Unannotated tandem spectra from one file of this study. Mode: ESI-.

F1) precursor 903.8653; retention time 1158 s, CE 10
903.863(100.0) 904.365(89.8)

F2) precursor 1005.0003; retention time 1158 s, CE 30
96.010(4.9) 113.073(13.4) 129.105(14.8) 152.073(20.3) 238.193(9.8) 242.188(37.1) 248.141(5.1) 250.121(11.3) 261.125(30.0) 266.152(17.6) 282.183(35.0) 283.187(5.0) 310.142(100.0) 311.145(14.9) 380.231(4.9) 398.184(4.8) 459.681(17.9) 460.183(8.4) 646.393(12.2) 760.473(9.5) 920.368(19.1) 921.370(5.2)

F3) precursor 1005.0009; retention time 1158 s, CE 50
93.048(19.2) 96.011(22.8) 113.037(11.7) 113.074(100.0) 129.105(24.8) 136.053(9.4) 147.047(11.1) 152.074(58.7) 153.069(26.2) 176.048(16.6) 184.074(21.4) 190.064(10.4) 207.090(15.9) 209.131(9.8) 217.136(12.3) 233.106(15.6) 238.194(11.1) 242.189(41.9) 248.142(11.2) 250.121(60.8) 261.126(38.6) 278.128(12.7)

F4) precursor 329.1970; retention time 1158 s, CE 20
102.933(2.4) 112.984(0.6) 146.923(3.4) 148.955(0.7) 172.976(1.0) 173.871(1.3) 174.955(0.9) 187.097(0.8) 192.928(1.7) 192.944(0.8) 192.982(1.3) 198.936(0.9) 208.953(1.1) 243.123(0.7) 260.992(1.0) 261.851(0.8) 285.124(0.7) 311.186(0.6) 314.075(0.5) 315.085(1.9) 329.197(100.0)

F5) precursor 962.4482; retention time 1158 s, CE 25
126.019(4.3) 128.035(77.9) 223.109(43.8) 238.083(18.8) 239.067(16.3) 240.135(7.9) 241.118(2.7) 256.093(10.5) 275.103(7.6) 351.167(10.3) 369.178(10.2) 403.162(10.3) 480.209(6.7) 516.246(100.0) 517.249(10.9) 534.257(12.5) 627.278(3.3) 645.288(46.6) 646.291(7.4) 774.331(12.2) 962.446(36.6)

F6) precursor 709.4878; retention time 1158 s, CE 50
78.958(14.6) 81.034(12.3) 83.050(100.0) 89.023(5.8) 111.008(6.6) 112.076(6.5) 112.985(4.0) 126.055(4.7) 130.087(86.1) 140.011(4.2) 146.960(4.0) 164.926(8.1) 174.956(13.8) 203.013(3.5) 224.176(5.0) 225.161(14.4) 240.123(6.5) 243.171(5.2) 312.265(5.0) 353.207(4.6) 356.255(56.9) 357.258(5.0)

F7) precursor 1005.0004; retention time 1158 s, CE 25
129.104(9.1) 152.073(13.6) 242.189(26.3) 261.125(40.8) 266.152(9.5) 282.183(40.7) 283.187(5.9) 310.142(100.0) 311.145(12.2) 459.682(23.5) 460.183(10.9) 615.256(9.7) 615.758(7.7) 646.393(15.8) 647.397(5.9) 760.471(28.4) 761.474(11.2) 920.368(37.2) 921.370(17.5) 995.993(19.8) 996.496(24.4) 996.993(12.4)

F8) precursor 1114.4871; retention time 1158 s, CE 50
74.026(13.7) 93.047(13.8) 127.053(100.0) 128.037(100.0) 137.074(19.4) 138.057(81.3) 139.053(13.0) 145.063(26.7) 180.079(23.0) 181.063(58.9) 184.074(32.8) 190.064(30.0) 194.095(13.0) 198.090(41.9) 203.095(18.7) 238.085(46.0) 299.210(15.3) 325.189(12.7) 327.132(22.7) 384.154(17.6) 432.175(12.5) 464.252(15.1)

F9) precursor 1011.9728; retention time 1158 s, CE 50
93.047(21.8) 96.010(19.3) 110.026(15.8) 113.037(14.3) 113.073(93.8) 127.052(46.9) 147.046(13.4) 152.073(54.6) 153.068(40.0) 169.099(15.1) 176.048(21.7) 184.074(29.5) 195.115(14.5) 207.089(19.7) 222.126(100.0) 223.110(17.5) 233.105(22.0) 236.141(16.1) 240.136(72.3) 261.125(52.3) 266.116(57.8) 278.127(17.4)

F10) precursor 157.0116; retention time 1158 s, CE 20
89.024(100.0)

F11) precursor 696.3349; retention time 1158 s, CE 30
88.040(6.8) 114.020(4.4) 124.040(4.8) 127.051(2.4) 163.051(2.9) 172.052(2.9) 207.089(14.8) 208.073(4.3) 216.042(4.1) 240.135(2.6) 243.089(16.4) 261.099(2.1) 287.079(3.1) 305.089(100.0) 306.092(11.2) 310.141(4.9)

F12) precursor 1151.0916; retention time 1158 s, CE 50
74.026(11.1) 95.026(11.5) 96.010(18.2) 98.026(18.4) 127.052(22.4) 128.036(100.0) 130.063(20.0) 172.110(10.3) 180.104(10.7) 211.121(22.6) 212.105(9.8) 222.126(16.3) 222.162(9.6) 223.110(31.2) 229.132(34.5) 238.084(10.7) 240.136(15.6) 243.183(13.8) 255.111(12.2) 300.205(9.9) 357.226(22.2) 456.294(16.8)

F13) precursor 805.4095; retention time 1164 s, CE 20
126.904(100.0)

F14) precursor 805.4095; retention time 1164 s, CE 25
126.904(100.0)

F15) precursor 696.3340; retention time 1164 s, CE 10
687.328(18.7) 687.829(12.6) 688.330(4.0) 696.333(100.0)

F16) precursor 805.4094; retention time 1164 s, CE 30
126.904(100.0)

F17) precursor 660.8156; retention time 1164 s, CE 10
154.062(27.1) 651.809(100.0) 652.310(65.7) 652.811(18.4) 660.814(89.3)

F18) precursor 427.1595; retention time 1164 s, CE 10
359.871(1.9) 383.168(1.6) 427.159(100.0)

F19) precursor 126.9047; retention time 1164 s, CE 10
125.873(1.9) 126.031(0.6) 126.881(2.0) 126.905(100.0) 127.014(2.0) 127.039(0.8)

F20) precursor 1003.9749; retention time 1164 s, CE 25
127.051(18.8) 152.995(13.7) 223.108(6.1) 233.104(5.9) 236.140(5.5) 240.135(22.3) 261.124(62.0) 262.128(8.4) 280.130(20.7) 304.105(7.1) 310.141(32.9) 325.105(100.0) 326.109(12.4) 393.214(5.3) 398.182(12.7) 644.341(8.1) 758.419(26.6) 759.422(11.4) 920.369(9.8) 994.969(12.8) 995.470(17.0) 995.971(11.4)

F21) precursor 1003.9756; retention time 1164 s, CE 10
102.956(3.2) 112.985(9.5) 113.981(0.6) 135.078(0.6) 183.824(0.7) 258.172(0.7) 294.687(0.6) 460.504(0.7) 494.744(0.7) 558.562(0.8) 602.696(0.7) 994.970(3.5) 1003.973(100.0)

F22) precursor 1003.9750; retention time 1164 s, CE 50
93.047(21.3) 96.010(21.0) 113.037(13.8) 113.073(100.0) 127.052(38.9) 147.046(12.0) 152.073(53.8) 153.068(29.1) 169.099(11.8) 176.048(18.9) 184.074(24.8) 195.115(12.0) 207.090(16.1) 217.136(10.6) 222.126(70.4) 223.110(11.7) 233.105(17.0) 236.141(11.8) 240.136(48.6) 250.121(52.6) 261.125(38.3) 278.127(12.5)

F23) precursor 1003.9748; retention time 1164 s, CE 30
113.073(15.0) 127.052(50.8) 152.072(23.6) 223.109(12.8) 233.105(10.1) 236.141(17.2) 240.136(77.1) 250.120(12.4) 261.125(82.5) 262.129(10.6) 266.152(23.3) 280.131(41.0) 310.141(100.0) 311.145(13.6) 375.143(9.6) 393.215(9.9) 398.184(13.0) 459.681(13.1) 644.341(18.4) 758.420(24.2) 759.423(9.8) 920.368(9.8)

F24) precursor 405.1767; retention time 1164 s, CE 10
405.176(100.0)

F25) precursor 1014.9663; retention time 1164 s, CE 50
93.047(15.4) 113.073(94.9) 127.053(47.3) 152.073(69.7) 153.068(37.3) 169.100(17.7) 176.048(19.4) 184.074(21.5) 195.115(17.9) 207.090(13.5) 222.126(100.0) 223.110(17.8) 233.106(22.4) 236.142(16.6) 240.137(72.6) 248.142(14.0) 250.121(83.8) 261.126(30.1) 262.117(13.5) 266.152(14.0) 304.072(14.2) 403.140(13.6)

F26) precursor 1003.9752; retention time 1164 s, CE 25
127.052(35.3) 152.073(10.0) 223.110(10.3) 233.105(9.2) 240.136(44.8) 261.125(100.0) 262.129(12.0) 266.152(10.5) 280.131(44.3) 304.106(12.3) 310.142(70.3) 311.145(9.1) 375.143(11.1) 398.184(17.9) 459.682(12.0) 644.341(17.2) 758.420(50.1) 759.423(19.8) 920.368(13.2) 994.968(30.3) 995.469(36.5) 995.970(21.5)

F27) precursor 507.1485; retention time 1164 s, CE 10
331.115(0.7) 438.909(0.6) 507.147(100.0)

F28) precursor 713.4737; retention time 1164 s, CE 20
677.496(1.1) 713.473(100.0)

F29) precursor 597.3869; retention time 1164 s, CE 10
597.386(100.0)

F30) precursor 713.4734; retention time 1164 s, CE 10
713.472(100.0)

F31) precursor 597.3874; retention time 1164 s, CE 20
597.386(100.0)

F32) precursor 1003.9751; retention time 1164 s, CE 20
127.052(18.1) 223.109(5.8) 240.136(22.0) 261.125(74.2) 262.128(6.4) 280.131(31.6) 304.105(8.3) 310.141(29.0) 375.142(6.2) 393.215(4.7) 398.183(20.6) 615.256(5.4) 644.340(13.5) 758.420(64.3) 759.422(24.3) 840.379(8.7) 920.368(10.6) 994.968(83.1) 995.469(100.0) 995.971(56.5) 996.472(8.6) 1003.973(67.2)

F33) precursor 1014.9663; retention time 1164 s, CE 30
113.073(10.4) 127.052(41.9) 152.073(17.5) 222.126(8.7) 223.110(12.2) 236.141(13.4) 240.136(77.1) 250.121(12.4) 261.125(43.2) 266.152(18.4) 280.131(34.2) 302.113(10.8) 310.142(100.0) 311.145(13.5) 332.123(13.3) 389.159(7.9) 393.215(23.8) 446.145(35.8) 447.148(8.1) 514.171(23.0) 644.341(17.4) 758.420(21.6)

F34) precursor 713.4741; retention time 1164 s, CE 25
677.496(6.1) 678.500(1.3) 713.473(100.0)

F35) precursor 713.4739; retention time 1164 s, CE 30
225.160(1.7) 451.328(2.8) 677.496(31.4) 678.499(8.6) 713.473(100.0)

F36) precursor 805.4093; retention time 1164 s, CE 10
126.904(100.0) 805.408(45.4)

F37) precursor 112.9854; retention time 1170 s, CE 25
68.995(100.0)

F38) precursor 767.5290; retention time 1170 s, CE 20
87.008(3.4) 89.024(100.0) 677.497(2.2)

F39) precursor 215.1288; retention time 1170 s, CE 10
215.055(0.9) 215.129(100.0)

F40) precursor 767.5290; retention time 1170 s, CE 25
87.008(3.4) 89.024(100.0)

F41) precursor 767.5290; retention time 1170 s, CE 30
87.008(3.1) 89.024(100.0)

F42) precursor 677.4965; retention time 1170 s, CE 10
677.496(100.0)

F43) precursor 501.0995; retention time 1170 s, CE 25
89.025(2.0) 113.025(13.1) 133.014(6.2) 174.956(9.7) 175.025(8.9) 231.100(2.6) 257.080(100.0) 258.083(8.8) 271.095(3.8) 296.884(2.3) 297.900(2.3) 299.090(2.0) 303.233(5.4) 339.083(7.9) 365.964(2.2) 367.077(7.6) 432.893(3.0) 433.111(32.6) 434.115(5.5)

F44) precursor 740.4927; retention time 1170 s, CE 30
61.988(100.0)

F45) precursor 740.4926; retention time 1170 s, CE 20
61.988(100.0) 740.492(3.5)

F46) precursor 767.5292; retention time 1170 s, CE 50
87.008(2.8) 89.024(100.0)

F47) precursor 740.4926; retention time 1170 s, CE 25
61.988(100.0)

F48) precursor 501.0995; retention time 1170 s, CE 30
85.030(2.1) 113.025(13.7) 133.014(6.6) 174.956(6.1) 175.025(4.9) 231.100(8.5) 257.080(100.0) 258.083(9.9) 271.095(7.5) 299.090(2.3) 302.935(2.2) 303.233(2.0) 339.083(2.4) 367.078(3.1) 433.111(10.1)

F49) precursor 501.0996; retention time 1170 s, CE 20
112.986(3.6) 113.025(13.2) 133.014(7.0) 174.956(14.4) 175.025(16.2) 242.943(3.6) 257.080(100.0) 258.083(10.8) 296.886(4.1) 297.901(3.8) 303.233(8.0) 304.913(2.9) 325.068(5.1) 339.082(27.1) 340.085(3.5) 351.081(3.7) 367.078(15.6) 395.072(7.6) 432.892(9.3) 433.111(95.9) 434.114(16.1) 465.047(3.0)

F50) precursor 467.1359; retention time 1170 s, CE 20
112.984(0.6) 113.023(1.1) 126.904(0.7) 131.034(0.8) 154.995(0.6) 174.955(0.6) 218.981(2.8) 262.937(0.5) 263.008(6.5) 286.968(1.4) 330.838(2.0) 330.995(2.4) 383.205(2.5) 399.169(3.5) 467.135(100.0)

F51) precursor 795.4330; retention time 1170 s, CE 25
99.925(2.2) 112.985(2.7) 116.928(100.0) 117.928(6.2)

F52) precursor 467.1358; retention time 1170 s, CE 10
263.007(0.8) 286.969(1.0) 330.995(4.1) 398.983(2.0) 467.134(100.0)

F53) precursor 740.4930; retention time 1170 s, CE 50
61.988(100.0)

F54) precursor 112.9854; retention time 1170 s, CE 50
68.995(100.0)

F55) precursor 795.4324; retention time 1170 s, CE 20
112.984(3.0) 116.927(100.0) 117.927(6.3)

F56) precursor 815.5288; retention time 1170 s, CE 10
112.984(3.5) 135.970(13.0) 136.861(3.5) 137.023(100.0) 138.026(3.8) 815.529(14.7)

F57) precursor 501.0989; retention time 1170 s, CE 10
174.955(8.9) 175.024(2.8) 242.943(20.1) 257.079(5.0) 325.066(3.5) 339.082(39.3) 340.084(5.2) 351.082(4.9) 353.061(4.7) 364.873(4.6) 365.888(8.5) 367.077(10.0) 395.072(20.0) 411.103(4.3) 432.858(3.5) 432.891(6.8) 433.111(100.0) 434.114(16.2) 455.092(26.3) 456.095(4.2) 465.047(4.6) 501.099(59.1)

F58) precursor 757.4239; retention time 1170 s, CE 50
78.918(100.0)

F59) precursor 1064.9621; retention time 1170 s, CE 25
96.011(17.6) 104.037(20.8) 201.053(11.6) 243.079(27.9) 260.105(8.5) 286.121(7.5) 340.095(36.2) 358.105(19.0) 365.148(26.9) 383.138(11.6) 394.211(14.0) 401.148(11.1) 415.127(12.5) 445.137(100.0) 446.142(20.0) 463.148(18.0) 519.185(15.6) 537.196(11.2) 599.174(9.1) 626.353(10.0) 827.424(11.4) 1056.956(6.9)

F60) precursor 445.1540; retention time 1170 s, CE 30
96.960(100.0) 445.153(16.9)

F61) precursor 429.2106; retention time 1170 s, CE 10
157.011(4.0) 224.998(1.0) 292.986(3.8) 360.894(1.5) 360.975(1.7) 361.223(7.3) 361.925(4.2) 362.226(1.1) 383.204(38.1) 384.208(6.5) 429.210(100.0)

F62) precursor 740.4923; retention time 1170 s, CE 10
61.987(9.8) 102.955(1.5) 112.984(2.8) 740.492(100.0)

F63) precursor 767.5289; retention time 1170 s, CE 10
87.007(2.4) 88.987(2.3) 89.023(26.3) 112.984(0.7) 677.496(2.1) 767.528(100.0)

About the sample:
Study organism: Homo sapiens
Dataset: Recurrent unidentified spectra of human plasma (consensus spectra)
